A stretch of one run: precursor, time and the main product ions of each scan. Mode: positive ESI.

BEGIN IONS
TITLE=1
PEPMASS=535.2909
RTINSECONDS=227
533.261 9
273.148 38
264.146 10
263.143 68
253.158 20
246.157 13
245.153 100
243.174 12
225.164 38
132.070 55
130.091 11
120.086 42
116.075 48
86.102 14
END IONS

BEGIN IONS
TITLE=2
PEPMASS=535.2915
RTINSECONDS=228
273.148 37
264.146 14
263.142 70
253.159 25
246.157 13
245.153 100
243.174 14
225.164 52
132.070 63
130.091 20
120.086 55
116.076 55
112.081 11
86.102 20
END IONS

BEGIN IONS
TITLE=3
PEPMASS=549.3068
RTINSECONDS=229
434.232 7
287.163 38
267.174 13
264.145 9
263.143 57
260.171 10
259.169 69
239.180 31
147.090 8
146.086 100
120.086 22
116.076 30
100.081 13
86.102 6
END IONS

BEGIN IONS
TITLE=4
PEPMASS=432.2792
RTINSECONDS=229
378.169 21
279.102 43
273.128 30
260.200 21
251.108 23
215.108 32
187.111 33
159.096 16
147.118 32
136.080 100
130.091 18
120.086 20
116.076 18
86.102 61
END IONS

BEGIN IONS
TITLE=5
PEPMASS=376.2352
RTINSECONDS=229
279.176 16
273.163 25
263.142 45
229.158 20
210.132 40
185.170 50
170.066 17
166.089 19
149.063 19
120.086 100
110.075 24
86.102 59
72.087 24
70.071 31
END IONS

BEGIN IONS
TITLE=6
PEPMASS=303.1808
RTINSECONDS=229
286.048 10
191.112 16
181.109 20
180.106 100
173.100 13
163.117 12
162.058 9
145.106 29
131.091 15
124.081 39
121.104 11
121.091 9
120.086 15
93.075 11
END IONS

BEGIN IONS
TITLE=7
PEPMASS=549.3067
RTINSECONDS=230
434.232 5
287.164 35
267.174 9
264.146 7
263.143 45
260.171 11
259.169 65
239.180 25
147.090 8
146.086 100
120.086 26
116.076 32
100.081 14
86.102 6
END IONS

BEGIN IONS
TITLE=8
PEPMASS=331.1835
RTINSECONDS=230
260.158 9
259.155 100
259.115 3
159.123 3
145.109 3
120.083 3
110.075 3
84.086 2
END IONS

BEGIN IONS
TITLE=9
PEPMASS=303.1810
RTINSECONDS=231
191.111 15
181.106 11
180.106 100
163.117 15
145.108 24
138.095 10
131.091 16
124.080 29
121.105 28
120.087 16
107.054 12
105.074 10
91.061 11
84.087 9
END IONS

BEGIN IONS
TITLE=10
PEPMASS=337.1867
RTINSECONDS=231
183.089 3
182.087 22
165.079 7
164.075 100
159.121 3
147.123 4
145.104 4
143.090 3
136.081 31
126.096 3
124.081 17
121.108 3
119.092 3
105.075 2
END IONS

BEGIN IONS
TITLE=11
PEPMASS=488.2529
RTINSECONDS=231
295.169 17
263.144 14
244.093 20
243.090 100
233.133 28
206.122 28
201.128 20
166.055 93
155.123 17
145.067 23
138.059 20
132.084 17
120.087 26
86.102 27
END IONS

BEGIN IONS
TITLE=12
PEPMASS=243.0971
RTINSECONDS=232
217.083 6
216.080 71
200.085 14
199.073 8
198.070 88
190.100 5
173.094 9
172.091 100
170.076 31
157.071 5
145.081 21
130.070 10
118.070 5
103.059 6
END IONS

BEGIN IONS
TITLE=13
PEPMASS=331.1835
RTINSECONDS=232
287.202 13
269.194 25
260.159 10
259.209 10
259.155 100
251.184 12
241.199 11
213.167 5
211.153 6
171.124 5
155.089 6
145.106 5
137.101 11
109.107 7
END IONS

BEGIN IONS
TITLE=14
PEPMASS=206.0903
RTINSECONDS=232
147.068 5
146.065 100
145.069 2
132.049 11
128.054 33
118.068 3
END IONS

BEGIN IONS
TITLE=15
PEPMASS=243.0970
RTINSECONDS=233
217.083 4
216.081 77
200.085 12
199.074 8
198.070 85
190.102 4
182.075 4
173.095 11
172.091 100
170.076 31
157.069 6
145.081 26
130.070 13
103.060 8
END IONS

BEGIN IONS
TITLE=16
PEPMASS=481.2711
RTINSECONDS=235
357.250 26
356.246 100
355.262 13
302.147 17
269.179 23
231.163 32
180.106 12
167.147 21
149.138 17
148.080 12
144.106 19
126.027 44
120.085 14
85.034 34
END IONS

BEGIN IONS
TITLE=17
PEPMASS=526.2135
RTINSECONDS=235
481.271 16
331.188 24
285.138 12
279.171 10
257.142 17
218.106 100
213.093 9
190.110 10
180.104 11
162.062 10
136.081 20
120.085 16
110.077 18
86.102 15
END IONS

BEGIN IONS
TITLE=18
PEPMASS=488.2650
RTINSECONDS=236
339.234 10
243.138 11
239.083 14
238.078 100
215.142 12
206.121 32
180.037 32
166.057 27
156.080 13
152.042 22
145.065 45
126.026 12
120.085 13
108.017 21
END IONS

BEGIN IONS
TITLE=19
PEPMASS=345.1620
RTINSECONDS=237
327.109 7
309.089 11
287.149 7
283.104 11
281.091 9
274.136 15
273.135 100
215.131 6
166.091 10
159.096 11
147.122 6
135.088 6
119.092 6
93.075 6
END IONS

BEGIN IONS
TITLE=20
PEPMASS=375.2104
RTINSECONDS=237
305.190 2
304.185 15
303.181 100
268.098 2
245.140 3
170.064 2
120.087 3
END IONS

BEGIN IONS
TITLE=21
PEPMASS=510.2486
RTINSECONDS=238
434.185 33
357.229 100
342.219 41
331.214 38
313.199 29
221.132 28
215.128 31
206.123 46
188.038 27
180.105 27
136.079 30
120.086 58
110.075 29
86.101 32
END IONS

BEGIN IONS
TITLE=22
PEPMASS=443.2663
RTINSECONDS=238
296.209 8
295.205 33
279.184 4
278.178 20
277.195 8
207.125 13
206.122 100
149.064 5
130.127 24
107.054 19
END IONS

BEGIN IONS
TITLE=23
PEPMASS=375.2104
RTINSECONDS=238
305.184 2
304.184 16
303.181 100
263.145 3
245.141 2
121.106 2
120.086 7
END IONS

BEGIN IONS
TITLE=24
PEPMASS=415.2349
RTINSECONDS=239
413.254 25
395.292 13
267.173 42
251.152 14
250.147 66
237.164 52
221.140 13
220.137 100
171.119 12
159.095 13
143.121 17
137.065 66
107.053 26
86.102 20
END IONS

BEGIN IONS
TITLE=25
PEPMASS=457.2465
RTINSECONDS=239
310.188 9
309.183 52
293.162 5
292.158 22
291.173 19
229.158 33
207.125 16
206.121 100
149.065 5
144.107 28
143.122 17
126.096 35
107.054 21
86.102 8
END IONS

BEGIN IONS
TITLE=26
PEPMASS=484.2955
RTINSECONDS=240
484.301 21
482.288 5
438.297 5
337.235 11
336.231 47
319.218 15
318.221 54
277.195 21
207.124 14
206.121 100
171.153 8
156.081 5
114.095 4
107.054 9
END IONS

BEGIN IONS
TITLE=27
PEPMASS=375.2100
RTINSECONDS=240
317.195 4
305.187 3
304.187 11
303.181 100
273.165 6
263.145 4
210.131 5
159.120 4
144.083 3
137.064 3
135.084 3
129.106 3
120.085 10
93.076 3
END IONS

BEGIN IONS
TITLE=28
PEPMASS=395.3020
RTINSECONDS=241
378.284 23
377.282 100
375.264 18
360.259 32
359.272 44
342.247 35
271.170 26
243.180 22
215.110 21
201.131 18
189.096 19
175.080 26
163.080 18
147.083 29
END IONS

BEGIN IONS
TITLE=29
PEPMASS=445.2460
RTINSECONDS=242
268.177 11
267.174 68
251.151 16
250.147 100
179.075 12
138.068 6
137.064 63
72.087 6
END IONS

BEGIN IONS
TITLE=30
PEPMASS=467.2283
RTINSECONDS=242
453.199 5
452.193 14
378.102 4
316.142 5
278.187 3
258.117 5
245.100 4
244.097 6
242.098 3
157.084 9
156.081 100
137.065 3
120.086 6
110.076 60
END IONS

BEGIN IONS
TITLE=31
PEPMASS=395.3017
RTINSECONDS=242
378.284 28
377.281 100
360.263 34
359.272 77
342.245 58
280.089 40
271.171 36
262.080 29
225.169 26
201.096 28
175.079 27
147.085 28
120.085 48
86.102 25
END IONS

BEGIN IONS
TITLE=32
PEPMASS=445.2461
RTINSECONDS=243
268.177 10
267.174 67
251.151 16
250.147 100
206.123 3
179.074 15
138.067 8
137.064 78
72.087 8
END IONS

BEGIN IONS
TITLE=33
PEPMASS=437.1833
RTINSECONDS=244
435.201 4
421.149 11
420.146 41
380.101 3
379.102 23
378.100 100
366.101 12
349.075 8
348.090 5
316.064 4
206.121 7
181.052 4
136.080 4
72.087 5
END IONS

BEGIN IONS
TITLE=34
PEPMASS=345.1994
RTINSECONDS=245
274.174 10
273.171 100
END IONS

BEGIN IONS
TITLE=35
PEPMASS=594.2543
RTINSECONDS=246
480.268 8
479.267 32
478.264 100
461.257 18
460.253 60
354.254 6
353.250 21
336.244 19
335.240 74
317.229 12
253.162 9
227.147 12
208.068 25
126.027 19
END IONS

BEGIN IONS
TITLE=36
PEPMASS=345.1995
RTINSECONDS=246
274.174 12
273.171 100
END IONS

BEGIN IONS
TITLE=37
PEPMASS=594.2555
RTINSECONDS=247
480.267 8
479.268 31
478.264 100
461.257 19
460.254 63
353.251 19
352.161 7
336.243 21
335.240 78
317.229 11
253.162 9
227.147 12
208.068 24
126.027 18
END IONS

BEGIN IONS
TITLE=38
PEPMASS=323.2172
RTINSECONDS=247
220.174 3
196.094 3
167.094 3
160.079 19
150.091 3
149.084 3
148.079 6
148.053 6
147.049 100
133.106 3
131.076 34
119.054 17
103.080 8
91.058 4
END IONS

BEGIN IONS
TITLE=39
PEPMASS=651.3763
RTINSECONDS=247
500.276 33
452.255 30
405.203 34
395.221 28
387.193 77
377.211 34
369.184 39
359.200 100
341.188 46
339.173 26
311.180 31
282.137 77
264.127 72
229.158 36
END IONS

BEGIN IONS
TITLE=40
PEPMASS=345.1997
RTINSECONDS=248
274.174 11
273.171 100
END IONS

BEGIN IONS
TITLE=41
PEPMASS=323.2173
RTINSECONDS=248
258.117 5
216.102 5
164.074 5
160.081 9
149.085 7
148.081 8
147.049 35
133.107 5
132.079 8
131.075 100
119.054 13
103.081 33
73.034 5
59.056 7
END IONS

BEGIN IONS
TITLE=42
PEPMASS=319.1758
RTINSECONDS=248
259.149 6
195.088 5
194.085 68
176.075 16
167.094 7
166.090 65
149.086 12
148.080 100
136.079 5
135.071 8
134.064 20
132.085 4
124.080 6
106.071 7
END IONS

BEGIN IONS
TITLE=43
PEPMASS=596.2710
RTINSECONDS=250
480.280 9
478.264 6
464.271 8
463.273 30
462.269 100
338.259 13
337.256 50
319.245 16
227.147 14
213.168 6
209.136 6
208.068 14
199.152 6
126.027 18
END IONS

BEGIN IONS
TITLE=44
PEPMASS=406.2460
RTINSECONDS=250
305.186 8
279.174 7
214.170 9
213.163 100
197.134 9
170.140 6
169.138 71
127.091 7
126.132 9
120.085 6
112.116 40
100.081 27
86.102 32
84.087 6
END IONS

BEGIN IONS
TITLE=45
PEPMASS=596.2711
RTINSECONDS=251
480.279 8
464.270 8
463.273 32
462.269 100
338.259 12
337.256 50
319.245 16
227.184 5
227.147 13
213.168 7
209.137 6
208.068 14
199.152 6
126.027 17
END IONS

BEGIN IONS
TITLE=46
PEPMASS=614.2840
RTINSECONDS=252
536.238 20
520.272 27
502.262 26
498.292 8
484.251 23
480.280 19
464.271 11
463.273 27
462.269 100
395.259 15
338.258 8
337.255 28
319.246 6
148.008 16
END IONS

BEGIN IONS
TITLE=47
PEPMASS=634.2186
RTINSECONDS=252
555.245 2
554.248 10
538.236 9
537.239 31
536.237 100
518.231 3
END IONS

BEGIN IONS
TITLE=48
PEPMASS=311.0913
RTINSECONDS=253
245.107 11
230.084 5
218.027 6
173.062 6
157.084 7
156.081 100
156.016 38
155.073 8
154.066 11
141.058 5
127.055 3
110.065 3
108.049 33
92.055 21
END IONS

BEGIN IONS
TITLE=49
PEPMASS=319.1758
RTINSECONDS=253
259.148 4
195.088 8
194.085 78
176.075 15
167.093 6
166.090 66
149.084 13
148.080 100
136.080 7
135.072 8
134.065 24
132.086 5
124.081 9
106.070 6
END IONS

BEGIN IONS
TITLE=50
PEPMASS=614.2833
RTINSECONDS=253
536.238 18
520.272 24
502.262 25
498.291 7
484.251 22
480.279 18
464.270 9
463.272 25
462.270 100
395.258 12
338.260 5
337.255 27
319.244 6
148.009 18
END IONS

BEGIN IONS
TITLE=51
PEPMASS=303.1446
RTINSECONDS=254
285.128 7
257.133 20
255.114 10
240.095 7
229.134 10
180.105 19
159.120 6
148.081 10
147.066 8
146.064 100
124.080 11
121.107 9
119.091 6
105.076 12
END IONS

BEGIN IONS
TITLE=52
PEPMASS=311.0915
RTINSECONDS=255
245.106 10
230.082 4
218.026 6
173.062 8
157.084 6
156.081 100
156.016 38
155.073 8
154.066 9
141.057 4
125.064 3
110.065 3
108.050 40
92.054 20
END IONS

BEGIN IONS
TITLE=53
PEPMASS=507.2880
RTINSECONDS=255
435.259 12
383.265 27
382.262 100
381.277 17
346.168 9
221.157 47
203.146 22
185.137 17
175.152 13
144.106 16
137.101 10
126.027 38
119.091 10
85.034 10
END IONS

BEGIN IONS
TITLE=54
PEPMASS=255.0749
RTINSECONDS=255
227.072 33
200.084 20
199.080 100
181.068 43
171.086 16
157.068 11
153.073 20
137.029 45
129.074 16
119.054 11
105.074 11
95.088 11
93.076 13
91.059 14
END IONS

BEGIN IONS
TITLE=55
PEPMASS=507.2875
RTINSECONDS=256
435.257 19
383.265 28
382.261 100
381.277 17
222.162 9
221.157 53
203.148 22
185.137 19
175.153 19
144.106 21
137.100 12
126.027 50
119.090 12
85.034 17
END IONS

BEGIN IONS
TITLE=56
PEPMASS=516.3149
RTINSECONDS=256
480.279 27
463.273 23
462.268 76
355.266 26
338.258 16
337.256 65
319.246 25
213.168 14
208.068 22
199.152 11
161.138 23
159.121 21
147.121 13
126.027 100
END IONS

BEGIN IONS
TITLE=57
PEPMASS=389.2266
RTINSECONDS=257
331.213 4
318.201 17
317.197 100
259.158 2
123.120 4
121.104 2
121.069 2
109.069 3
END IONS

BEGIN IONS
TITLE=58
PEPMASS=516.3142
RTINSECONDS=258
480.279 26
463.271 16
462.268 65
355.264 24
338.258 19
337.255 68
319.245 23
213.168 16
208.067 25
199.152 13
161.138 27
159.121 24
147.120 15
126.027 100
END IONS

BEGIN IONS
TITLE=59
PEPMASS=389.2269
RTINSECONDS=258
353.245 5
332.216 5
331.212 15
318.202 19
317.197 100
285.116 9
244.048 4
202.037 5
133.106 5
130.069 6
121.106 5
120.085 6
107.091 5
95.090 8
END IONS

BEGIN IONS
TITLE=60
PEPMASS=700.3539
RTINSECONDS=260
698.322 76
577.267 5
576.258 19
575.257 21
574.243 21
573.240 21
453.179 5
452.177 15
451.176 54
450.171 100
408.161 5
303.173 5
301.158 9
180.108 3
END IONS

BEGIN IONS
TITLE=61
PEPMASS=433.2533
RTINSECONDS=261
363.229 3
362.225 20
361.223 100
247.087 2
193.125 2
145.104 2
END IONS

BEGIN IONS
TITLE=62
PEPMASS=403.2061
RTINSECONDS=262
345.191 12
333.179 2
332.177 17
331.176 100
313.106 2
273.170 11
226.093 5
198.097 2
159.121 3
147.120 3
145.107 3
123.085 2
121.108 2
END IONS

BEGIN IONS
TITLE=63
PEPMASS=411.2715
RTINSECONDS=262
351.183 41
267.162 16
250.155 27
249.153 91
221.157 43
177.060 34
163.078 21
149.065 22
147.048 18
145.033 19
144.107 26
131.075 22
123.048 100
85.034 80
END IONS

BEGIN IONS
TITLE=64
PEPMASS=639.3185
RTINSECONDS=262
542.256 5
540.234 3
539.236 4
538.235 10
537.239 4
536.236 6
524.250 3
514.219 7
471.232 4
470.228 8
347.152 3
346.150 23
345.147 100
116.076 3
END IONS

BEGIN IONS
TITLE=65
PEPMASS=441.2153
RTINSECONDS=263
265.159 8
248.133 2
178.062 12
177.059 100
149.065 4
146.036 3
145.033 35
117.039 4
END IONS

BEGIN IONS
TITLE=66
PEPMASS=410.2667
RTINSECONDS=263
351.181 26
250.151 17
249.152 97
221.156 28
177.061 26
163.079 18
159.121 14
149.065 34
147.049 25
145.107 15
144.105 20
131.077 15
123.049 100
85.035 66
END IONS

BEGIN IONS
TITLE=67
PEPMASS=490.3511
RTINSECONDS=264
487.230 21
293.215 78
275.201 35
265.220 32
202.112 24
185.169 30
184.078 23
144.106 21
121.106 46
120.086 100
116.075 60
86.102 55
85.034 41
70.070 27
END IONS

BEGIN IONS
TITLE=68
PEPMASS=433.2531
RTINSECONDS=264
375.239 6
369.195 9
363.229 6
362.226 19
361.221 100
351.189 20
333.175 8
247.091 13
173.135 7
146.085 6
145.106 5
137.065 5
120.070 6
109.105 8
END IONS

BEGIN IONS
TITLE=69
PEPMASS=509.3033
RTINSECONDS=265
385.280 26
384.277 100
383.294 15
348.187 9
330.177 14
325.204 7
297.210 16
259.194 32
195.178 9
177.168 7
162.118 5
144.106 13
126.027 40
85.034 22
END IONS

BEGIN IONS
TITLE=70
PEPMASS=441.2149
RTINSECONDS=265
439.272 3
297.189 5
269.195 15
265.157 10
251.183 7
241.202 3
178.063 13
177.059 100
161.098 3
149.064 4
146.037 5
145.033 30
131.074 3
117.039 3
END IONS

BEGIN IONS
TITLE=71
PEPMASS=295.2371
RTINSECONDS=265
285.163 100
283.144 23
269.135 20
225.142 29
211.127 43
199.995 20
181.983 20
164.075 37
162.117 23
151.116 44
136.082 28
125.086 35
124.080 99
110.065 36
END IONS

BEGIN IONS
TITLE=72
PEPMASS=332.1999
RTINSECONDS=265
271.099 37
254.093 16
253.091 74
225.093 8
212.083 18
211.079 100
209.158 9
173.135 14
159.121 8
149.137 9
149.065 12
135.087 9
125.088 10
124.080 11
END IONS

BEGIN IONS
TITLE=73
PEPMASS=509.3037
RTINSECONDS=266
385.281 27
384.277 100
383.292 15
343.169 15
330.178 18
297.212 16
259.195 30
255.173 17
195.179 13
180.105 17
177.170 11
144.107 13
126.027 46
85.035 34
END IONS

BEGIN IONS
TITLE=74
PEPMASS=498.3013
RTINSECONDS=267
463.272 10
462.271 21
371.125 6
343.170 6
337.257 15
319.245 9
228.111 5
227.144 6
209.136 5
208.067 8
185.083 6
184.078 100
156.082 6
126.027 16
END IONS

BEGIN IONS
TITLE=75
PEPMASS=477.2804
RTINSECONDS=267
462.264 3
419.262 3
407.256 5
406.252 28
405.248 100
351.190 3
159.124 5
147.121 4
137.063 3
135.122 3
126.027 5
109.108 3
107.091 2
95.091 2
END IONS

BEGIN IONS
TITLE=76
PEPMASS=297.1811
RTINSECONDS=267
286.166 23
285.163 97
283.147 34
271.149 22
270.140 20
269.131 19
225.142 31
212.135 21
211.128 50
164.075 39
136.079 45
125.087 49
124.080 100
110.066 40
END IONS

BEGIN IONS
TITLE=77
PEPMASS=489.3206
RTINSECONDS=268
419.226 2
374.249 3
262.168 9
261.164 44
234.172 18
233.169 100
230.161 3
229.158 20
121.090 4
120.086 47
116.076 24
86.102 26
END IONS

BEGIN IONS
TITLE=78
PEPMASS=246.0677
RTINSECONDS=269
230.048 7
229.054 10
228.051 100
213.081 4
212.075 18
204.052 9
194.064 9
184.079 6
182.065 12
176.059 5
167.076 5
166.071 5
160.081 6
159.031 4
END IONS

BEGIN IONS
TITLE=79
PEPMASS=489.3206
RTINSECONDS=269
419.227 5
262.167 7
261.163 42
234.172 19
233.169 100
230.160 2
229.159 18
121.088 5
120.085 60
116.076 26
86.102 36
END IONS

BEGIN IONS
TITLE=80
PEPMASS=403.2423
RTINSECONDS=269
333.217 2
332.216 18
331.212 100
273.169 2
END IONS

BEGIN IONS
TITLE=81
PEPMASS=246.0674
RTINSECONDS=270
229.054 6
228.051 100
213.083 7
212.075 14
204.050 9
201.041 5
195.068 6
184.079 7
182.063 21
173.090 5
172.083 6
166.071 6
159.032 6
145.071 5
END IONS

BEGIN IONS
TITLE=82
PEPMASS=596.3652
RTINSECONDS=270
594.337 16
593.333 30
471.269 2
470.265 12
469.256 17
468.250 20
463.272 5
462.270 16
346.179 5
345.178 36
344.175 100
343.168 46
337.255 7
126.027 2
END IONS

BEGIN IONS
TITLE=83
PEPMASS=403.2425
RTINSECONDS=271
333.217 2
332.215 15
331.212 100
END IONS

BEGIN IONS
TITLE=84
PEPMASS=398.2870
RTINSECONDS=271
396.251 9
381.317 7
364.293 6
361.288 7
346.279 7
344.258 4
331.211 76
189.116 5
133.105 5
132.080 9
131.075 100
119.090 7
117.095 8
103.081 22
END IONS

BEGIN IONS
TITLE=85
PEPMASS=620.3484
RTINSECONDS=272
591.319 37
589.303 23
496.242 14
472.281 20
468.252 32
467.242 63
466.235 100
465.228 50
464.219 47
454.272 25
374.184 19
373.178 89
277.195 22
206.121 32
END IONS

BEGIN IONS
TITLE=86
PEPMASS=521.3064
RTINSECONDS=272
519.300 13
489.296 6
477.122 11
450.279 22
449.274 100
425.182 6
329.063 7
301.157 7
201.095 6
193.088 10
180.108 6
173.135 7
148.008 6
147.122 9
END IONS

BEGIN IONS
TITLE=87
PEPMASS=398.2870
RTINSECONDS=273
381.312 6
364.288 4
331.213 99
189.118 5
135.087 5
133.106 5
132.079 5
131.075 100
117.096 5
103.080 28
95.090 4
91.059 4
85.070 6
85.034 5
END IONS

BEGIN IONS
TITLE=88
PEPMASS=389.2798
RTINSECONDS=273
371.260 43
354.254 24
353.250 100
335.240 22
245.160 17
225.168 25
211.151 30
199.152 18
197.137 22
159.121 28
157.105 28
145.104 20
133.106 22
107.090 19
END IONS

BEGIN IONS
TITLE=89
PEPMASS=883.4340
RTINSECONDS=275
619.259 9
618.254 41
617.251 100
615.234 9
590.261 8
589.255 20
493.198 9
440.192 14
439.188 50
422.163 16
324.097 16
323.094 73
315.137 14
250.146 9
END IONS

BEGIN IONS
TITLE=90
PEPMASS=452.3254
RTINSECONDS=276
450.298 29
407.311 16
406.309 41
397.314 21
395.298 24
271.208 24
253.199 34
228.050 15
159.121 21
156.081 74
145.105 22
137.064 30
111.082 14
110.077 100
END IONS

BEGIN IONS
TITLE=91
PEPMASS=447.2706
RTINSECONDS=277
395.292 5
376.241 27
375.238 100
317.195 4
271.210 6
253.198 8
159.122 5
156.081 5
145.106 4
140.111 5
134.031 5
124.080 6
110.075 5
107.090 4
END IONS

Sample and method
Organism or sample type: Mus musculus
Mass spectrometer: impact
Sample: material: feces; time: day 3 post-infection; treatment: Trypanosoma cruzi infection (CL+Luc); infection phase: post; latitude and longitude as deposited: 32.84 N, 117.26 W; health: Chagas disease (infected); extract: 50% methanol; method: LC-MS C18 positive ESI, maXis Impact
